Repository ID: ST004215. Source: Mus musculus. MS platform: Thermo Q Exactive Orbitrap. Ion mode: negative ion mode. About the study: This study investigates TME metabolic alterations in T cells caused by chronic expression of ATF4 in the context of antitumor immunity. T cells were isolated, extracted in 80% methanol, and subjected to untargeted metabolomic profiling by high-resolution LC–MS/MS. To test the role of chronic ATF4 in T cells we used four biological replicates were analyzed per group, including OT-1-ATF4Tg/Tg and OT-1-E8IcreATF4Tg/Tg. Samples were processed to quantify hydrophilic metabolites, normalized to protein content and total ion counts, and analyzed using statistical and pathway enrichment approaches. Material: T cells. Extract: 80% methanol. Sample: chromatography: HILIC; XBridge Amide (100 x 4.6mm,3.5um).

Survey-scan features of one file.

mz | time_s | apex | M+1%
116.0757 | 830 | 8.7e4 | -
60.0199 | 830 | 3.5e4 | -
116.0678 | 832 | 9.0e4 | -
69.0094 | 832 | 2.9e4 | -
100.9854 | 832 | 2.9e4 | -
129.0193 | 833 | 1.5e5 | -
123.0281 | 833 | 8.7e4 | -
130.1261 | 833 | 8.1e4 | -
150.0396 | 833 | 4.1e4 | -
124.0508 | 833 | 2.3e4 | -
199.1339 | 833 | 2.3e4 | -
89.1128 | 835 | 2.7e5 | -
130.2430 | 835 | 1.9e5 | -
141.1928 | 835 | 1.0e5 | -
140.8427 | 835 | 4.9e4 | -
140.9726 | 835 | 4.5e4 | -
159.0775 | 835 | 3.7e4 | -
82.0300 | 835 | 2.3e4 | -
132.0568 | 835 | 2.3e4 | -
251.4692 | 837 | 2.3e4 | -
276.9496 | 837 | 2.3e4 | -
232.0827 | 837 | 2.2e4 | -
89.0024 | 839 | 1.5e5 | -
130.0468 | 840 | 1.0e5 | -
135.0663 | 840 | 2.2e4 | -
130.0826 | 842 | 2.7e5 | -
116.0681 | 842 | 7.7e4 | -
128.1875 | 842 | 2.2e4 | -
160.9115 | 842 | 2.1e4 | -
89.0472 | 844 | 1.6e5 | -
130.1271 | 844 | 1.2e5 | -
115.0037 | 844 | 4.5e4 | -
116.1054 | 844 | 4.2e4 | -
99.0087 | 844 | 3.6e4 | -
92.0346 | 845 | 4.3e5 | -
116.0757 | 845 | 9.3e4 | -
119.0392 | 845 | 4.9e4 | -
128.0397 | 845 | 3.7e4 | -
100.0402 | 845 | 2.7e4 | -
138.0305 | 845 | 2.2e4 | -
